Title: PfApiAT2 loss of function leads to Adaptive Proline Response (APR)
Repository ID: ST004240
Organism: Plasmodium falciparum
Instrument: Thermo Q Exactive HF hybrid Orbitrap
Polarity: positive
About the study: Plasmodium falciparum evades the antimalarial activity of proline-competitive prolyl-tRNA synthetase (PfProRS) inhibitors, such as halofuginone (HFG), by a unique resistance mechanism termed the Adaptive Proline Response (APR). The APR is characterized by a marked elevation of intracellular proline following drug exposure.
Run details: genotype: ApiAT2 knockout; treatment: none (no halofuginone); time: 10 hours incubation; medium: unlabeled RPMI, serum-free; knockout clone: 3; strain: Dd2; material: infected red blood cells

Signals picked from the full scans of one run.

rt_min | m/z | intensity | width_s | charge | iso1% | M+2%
4.69 | 186.194 | 2.8e5 | 2 | - | - | -
4.71 | 212.074 | 3.5e5 | 21 | - | - | -
4.72 | 286.273 | 3.7e5 | 9 | - | - | -
4.72 | 304.299 | 1.2e6 | 2 | - | - | -
4.72 | 368.424 | 5.6e5 | 5 | - | - | -
4.72 | 305.303 | 4.3e5 | 2 | - | - | -
4.73 | 74.096 | 2.9e6 | 5 | - | - | -
4.74 | 407.412 | 2.9e6 | 7 | - | - | -
4.74 | 330.300 | 9.0e5 | 8 | 1 | 27 | -
4.74 | 410.412 | 2.9e5 | 6 | - | - | -
4.74 | 86.096 | 1.0e6 | 4 | - | - | -
4.74 | 185.934 | 6.4e5 | 6 | - | - | -
4.74 | 186.512 | 6.1e5 | 6 | - | - | -
4.74 | 377.145 | 5.0e5 | 11 | - | - | -
4.74 | 200.237 | 4.8e5 | 7 | - | - | -
4.74 | 142.159 | 4.3e5 | 3 | - | - | -
4.75 | 409.409 | 9.0e5 | 8 | - | - | -
4.75 | 408.415 | 7.7e5 | 6 | - | - | -
4.76 | 187.218 | 1.9e6 | 6 | 1 | 18 | -
4.76 | 118.065 | 1.1e6 | 12 | - | - | -
4.76 | 230.247 | 5.1e5 | 8 | - | - | -
4.76 | 348.289 | 1.8e6 | 7 | 1 | 25 | -
4.77 | 244.263 | 1.1e6 | 6 | 1 | 16 | -
4.77 | 312.362 | 3.7e5 | 5 | - | - | -
4.78 | 128.143 | 6.0e5 | 6 | - | - | -
4.79 | 102.128 | 1.9e6 | 4 | - | - | -
4.79 | 430.388 | 3.0e5 | 3 | - | - | -
4.80 | 80.948 | 5.8e5 | 3 | - | - | -
4.81 | 298.310 | 1.7e6 | 9 | 1 | 21 | -
4.81 | 228.268 | 1.2e6 | 8 | 1 | 18 | -
4.81 | 338.050 | 1.1e6 | 3 | - | - | -
4.81 | 340.047 | 8.1e5 | 4 | - | - | -
4.81 | 651.144 | 6.8e5 | 7 | - | - | -
4.81 | 336.052 | 6.8e5 | 1 | - | - | -
4.81 | 446.053 | 6.7e5 | 10 | - | - | -
4.81 | 239.149 | 6.1e5 | 10 | - | - | -
4.81 | 218.211 | 5.6e5 | 7 | - | - | -
4.81 | 448.050 | 5.6e5 | 1 | - | - | -
4.81 | 444.056 | 5.5e5 | 8 | - | - | -
4.81 | 342.043 | 4.9e5 | 1 | - | - | -
4.81 | 274.274 | 4.7e5 | 3 | - | - | -
4.81 | 71.081 | 4.4e5 | 5 | - | - | -
4.81 | 367.237 | 4.4e5 | 2 | 1 | 29 | -
4.81 | 715.063 | 4.2e5 | 1 | - | - | -
4.81 | 104.107 | 3.8e5 | 2 | - | - | -
4.81 | 711.068 | 3.7e5 | 4 | - | - | -
4.81 | 381.253 | 3.6e5 | 2 | 1 | 32 | -
4.81 | 713.065 | 3.6e5 | 8 | - | - | -
4.81 | 184.073 | 3.5e5 | 2 | - | - | -
4.81 | 391.053 | 3.2e5 | 2 | - | - | -
4.81 | 501.053 | 3.1e5 | 1 | - | - | -
4.81 | 167.154 | 3.1e5 | 15 | - | - | -
4.81 | 179.040 | 3.0e5 | 2 | - | - | -
4.81 | 146.980 | 5.5e5 | 8 | - | - | -
4.81 | 144.175 | 3.1e5 | 6 | - | - | -
4.81 | 123.081 | 3.1e5 | 12 | - | - | -
4.82 | 199.032 | 1.9e6 | 5 | 1 | 7 | -
4.82 | 74.024 | 1.6e6 | 4 | - | - | -
4.82 | 131.045 | 1.6e6 | 5 | - | - | -
4.82 | 200.201 | 1.0e6 | 8 | - | - | -
4.82 | 135.048 | 2.0e6 | 5 | - | - | -
4.82 | 122.081 | 2.9e5 | 8 | - | - | -
4.84 | 198.097 | 3.4e5 | 6 | - | - | -
4.84 | 214.100 | 3.2e5 | 12 | - | - | -
4.84 | 144.982 | 1.2e6 | 8 | - | - | -
4.84 | 138.043 | 1.1e6 | 1 | - | - | -
4.85 | 165.060 | 4.3e5 | 7 | - | - | -
4.86 | 333.201 | 3.7e5 | 4 | - | - | -
4.87 | 158.096 | 1.0e6 | 3 | 1 | 11 | -
4.87 | 338.341 | 8.2e5 | 2 | 1 | 22 | -
4.87 | 146.154 | 9.2e5 | 12 | - | - | -
4.87 | 203.052 | 2.8e5 | 7 | - | - | -
4.89 | 214.079 | 3.2e5 | 9 | - | - | -
4.90 | 159.028 | 1.8e6 | 3 | 1 | 6 | -
4.90 | 119.036 | 1.2e6 | 5 | - | - | -
4.90 | 110.035 | 9.0e5 | 7 | - | - | -
4.90 | 111.092 | 3.6e5 | 8 | - | - | -
4.90 | 175.071 | 1.1e6 | 12 | 1 | 9 | -
4.91 | 230.140 | 2.3e6 | 14 | 1 | 13 | -
4.91 | 182.104 | 6.4e5 | 7 | - | - | -
4.91 | 300.326 | 3.6e5 | 11 | - | - | -
4.91 | 144.138 | 3.5e5 | 11 | - | - | -
4.91 | 499.056 | 2.9e5 | 6 | - | - | -
4.92 | 102.128 | 3.0e6 | 8 | - | - | -
4.94 | 137.041 | 2.1e6 | 5 | - | - | -
4.94 | 137.054 | 4.6e5 | 7 | - | - | -
4.95 | 142.122 | 3.0e5 | 10 | - | - | -
4.96 | 196.094 | 9.2e5 | 6 | - | - | -
4.96 | 189.087 | 4.2e5 | 9 | - | - | -
4.96 | 83.060 | 8.2e5 | 14 | - | - | -
4.96 | 122.097 | 2.0e6 | 7 | - | - | -
4.98 | 137.041 | 2.2e6 | 3 | - | - | -
4.98 | 165.113 | 1.1e6 | 12 | - | - | -
4.98 | 80.948 | 5.4e5 | 10 | - | - | -
4.98 | 119.104 | 2.9e5 | 5 | - | - | -
5.00 | 122.097 | 1.4e6 | 2 | - | - | -
5.00 | 742.537 | 3.6e5 | 2 | 1 | 42 | -
5.00 | 463.391 | 3.1e5 | 2 | 1 | 27 | -
5.00 | 102.128 | 2.2e6 | 2 | - | - | -
5.00 | 475.282 | 2.9e5 | 3 | 1 | 32 | -
